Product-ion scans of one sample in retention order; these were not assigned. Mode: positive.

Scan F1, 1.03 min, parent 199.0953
peak_mz,height
117.9340,0.11
133.1019,0.10
134.9599,0.08
141.9561,0.08
158.0055,0.08
178.9397,0.07
179.1096,0.07
180.1115,0.11
197.1162,0.08
199.0964,1.00

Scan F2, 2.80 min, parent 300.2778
peak_mz,height
140.1422,0.09
155.1120,0.08
162.9742,0.13
219.0975,0.29
220.1029,0.16
221.1002,0.07
222.1099,0.27
259.0892,0.12
267.9942,0.07
300.2769,1.00

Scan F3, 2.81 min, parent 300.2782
peak_mz,height
93.0692,0.07
140.1430,0.30
162.9764,0.15
185.1304,0.08
199.0904,0.07
220.1023,0.13
222.1095,0.27
223.1125,0.07
235.1674,0.08
300.2768,1.00

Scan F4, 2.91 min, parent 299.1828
peak_mz,height
149.0225,0.18
162.9741,0.12
180.0659,0.07
193.0515,0.10
239.1253,0.13
259.1088,0.07
279.1228,0.10
281.1308,0.09
297.1296,0.08
299.1829,1.00

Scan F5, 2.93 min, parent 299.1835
peak_mz,height
109.1040,0.06
121.0286,0.06
156.1422,0.05
165.1443,0.05
179.0766,0.05
233.1093,0.05
237.1499,0.05
240.0932,0.06
257.2512,0.07
299.1823,1.00

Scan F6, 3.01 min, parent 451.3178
peak_mz,height
109.0987,0.15
111.0824,0.16
155.1168,0.20
236.1261,1.00
237.1237,0.29
351.2651,0.13
419.2888,0.23
433.3078,0.17
435.2038,0.15
451.3157,0.72

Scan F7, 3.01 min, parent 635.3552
peak_mz,height
78.0925,0.10
175.0741,0.11
265.0858,0.10
299.1364,0.12
327.1551,0.33
329.0930,0.11
329.1723,1.00
330.1747,0.25
333.1976,0.17
633.3074,0.11

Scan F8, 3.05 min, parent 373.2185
peak_mz,height
107.0858,0.06
109.1042,0.15
117.0723,0.06
131.0876,0.07
133.0997,0.05
135.0818,0.05
161.0992,0.06
205.0842,0.05
371.1830,0.12
373.2182,1.00

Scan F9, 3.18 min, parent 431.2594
peak_mz,height
109.1028,0.08
117.0701,0.09
121.0704,0.08
219.0110,0.09
245.9594,0.10
289.1369,0.13
291.1624,0.10
429.0851,0.10
429.2274,0.11
431.2622,1.00

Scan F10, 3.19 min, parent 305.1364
peak_mz,height
165.0932,0.05
167.1068,0.05
183.0697,0.05
189.0902,0.10
205.0299,0.05
245.1110,0.07
247.1328,0.10
248.1427,0.09
303.1987,0.05
305.1354,1.00

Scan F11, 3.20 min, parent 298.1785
peak_mz,height
130.0724,0.15
140.9170,0.12
145.0987,0.12
155.0851,0.12
159.0843,0.20
160.0813,0.14
178.9861,0.12
283.1737,0.12
296.1569,0.38
298.1779,1.00

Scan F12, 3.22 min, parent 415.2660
peak_mz,height
155.0846,0.06
236.1259,0.20
261.0837,0.07
333.0088,0.06
339.2411,0.07
373.2172,0.11
400.2133,0.06
413.1915,0.06
413.2213,0.07
415.2656,1.00

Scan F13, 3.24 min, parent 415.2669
peak_mz,height
183.0712,0.09
223.0199,0.08
236.1280,0.11
237.1238,0.07
272.1313,0.06
303.0606,0.06
313.1742,0.05
373.2217,0.13
413.1901,0.07
415.2662,1.00

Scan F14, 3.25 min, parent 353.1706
peak_mz,height
133.1019,0.16
174.0729,0.12
206.1513,0.11
294.1089,0.11
295.1338,0.15
312.1571,0.12
319.2224,0.13
351.1520,0.14
351.2167,0.28
353.1672,1.00

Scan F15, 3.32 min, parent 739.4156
peak_mz,height
159.1235,0.07
283.1044,0.08
381.2034,1.00
382.2086,0.20
400.1780,0.07
406.1852,0.07
469.1964,0.07
527.2615,0.07
735.3190,0.11
736.3801,0.07

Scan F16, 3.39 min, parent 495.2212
peak_mz,height
109.1005,0.13
113.0627,0.11
311.1501,0.20
332.1880,0.17
387.0834,0.11
485.6650,0.18
493.1325,0.14
493.2104,0.15
493.2483,0.13
495.2191,1.00

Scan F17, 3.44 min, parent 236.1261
peak_mz,height
123.0273,0.03
134.0982,0.03
165.0448,0.04
171.1082,0.03
199.0864,0.02
200.0620,0.03
204.0680,0.03
208.0921,0.04
217.2064,0.03
236.1256,1.00

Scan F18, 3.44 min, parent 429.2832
peak_mz,height
147.1138,0.07
149.0961,0.12
169.1198,0.07
173.9944,0.06
223.1630,0.08
356.1445,0.07
387.2317,0.13
389.7439,0.07
418.9464,0.07
429.2825,1.00

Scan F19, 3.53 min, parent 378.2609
peak_mz,height
141.0708,0.15
155.1096,0.11
209.1214,0.13
239.0876,0.21
265.1745,0.16
279.1158,0.17
317.1779,0.11
337.1900,0.13
359.2537,0.13
378.2602,1.00

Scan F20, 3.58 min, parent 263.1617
peak_mz,height
139.0778,0.04
144.0409,0.04
173.1341,0.04
201.0969,0.04
211.0957,0.04
226.0798,0.04
243.2076,0.04
261.1299,0.27
261.1758,0.04
263.1600,1.00

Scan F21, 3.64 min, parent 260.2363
peak_mz,height
70.0017,0.19
110.1093,0.22
147.9876,0.22
175.1621,0.22
177.8857,0.19
188.1239,0.19
190.9571,0.20
206.0746,0.19
258.2751,0.25
260.2365,1.00

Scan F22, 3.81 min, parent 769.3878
peak_mz,height
121.0683,0.09
282.7631,0.07
331.1960,0.08
355.1855,0.20
361.1161,0.07
437.1927,1.00
438.1901,0.19
439.1898,0.08
453.1270,0.07
485.2965,0.07

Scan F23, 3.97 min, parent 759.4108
peak_mz,height
149.1057,0.07
171.1080,0.06
210.9310,0.06
326.1224,0.07
365.2231,0.07
391.1435,0.07
391.1985,1.00
392.2034,0.33
439.7914,0.07
759.4175,0.08

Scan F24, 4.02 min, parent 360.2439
peak_mz,height
196.0733,0.24
219.1318,0.25
227.1347,0.25
236.0817,0.24
317.1628,0.25
321.6597,0.28
322.1953,0.32
357.2006,0.27
358.2085,0.30
360.2410,1.00

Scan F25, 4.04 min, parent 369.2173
peak_mz,height
156.1447,0.03
203.1429,0.03
204.1409,0.07
205.1244,0.07
222.1481,0.14
248.1264,0.12
266.1381,0.04
295.1840,0.04
367.2415,0.05
369.2181,1.00

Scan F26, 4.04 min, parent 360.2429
peak_mz,height
230.1409,0.11
253.1242,0.11
255.1739,0.19
282.1136,0.12
297.1924,0.12
313.1813,0.11
341.0875,0.11
341.2023,0.12
358.2317,0.16
360.2410,1.00

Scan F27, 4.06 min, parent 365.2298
peak_mz,height
107.0895,0.10
137.0598,0.08
151.0833,0.08
222.2363,0.07
229.1459,0.06
255.1964,0.06
306.1817,0.06
362.6899,0.06
363.2151,0.11
365.2294,1.00

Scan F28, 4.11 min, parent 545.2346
peak_mz,height
202.1220,0.12
207.1241,0.11
217.1034,0.19
222.9873,0.11
321.1755,0.21
424.0862,0.12
451.5049,0.12
538.7571,0.12
543.2717,0.12
545.2349,1.00

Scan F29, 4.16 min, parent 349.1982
peak_mz,height
150.1110,0.07
161.1371,0.06
199.1114,0.06
213.1611,0.09
229.0914,0.06
306.7445,0.06
326.1439,0.06
347.2581,0.07
347.2885,0.07
349.1971,1.00

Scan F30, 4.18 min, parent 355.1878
peak_mz,height
218.1159,0.04
230.1133,0.05
250.0961,0.04
270.1438,0.06
275.1630,0.04
277.1692,0.05
297.1425,0.06
339.2147,0.04
353.2589,0.05
355.1872,1.00

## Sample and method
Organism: Cyanobacteria
Acquired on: maXis
Preparation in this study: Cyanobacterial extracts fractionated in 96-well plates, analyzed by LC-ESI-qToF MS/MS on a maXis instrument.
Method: LC-ESI-qToF MS/MS, maXis
Title: Cyanobacteria
MassIVE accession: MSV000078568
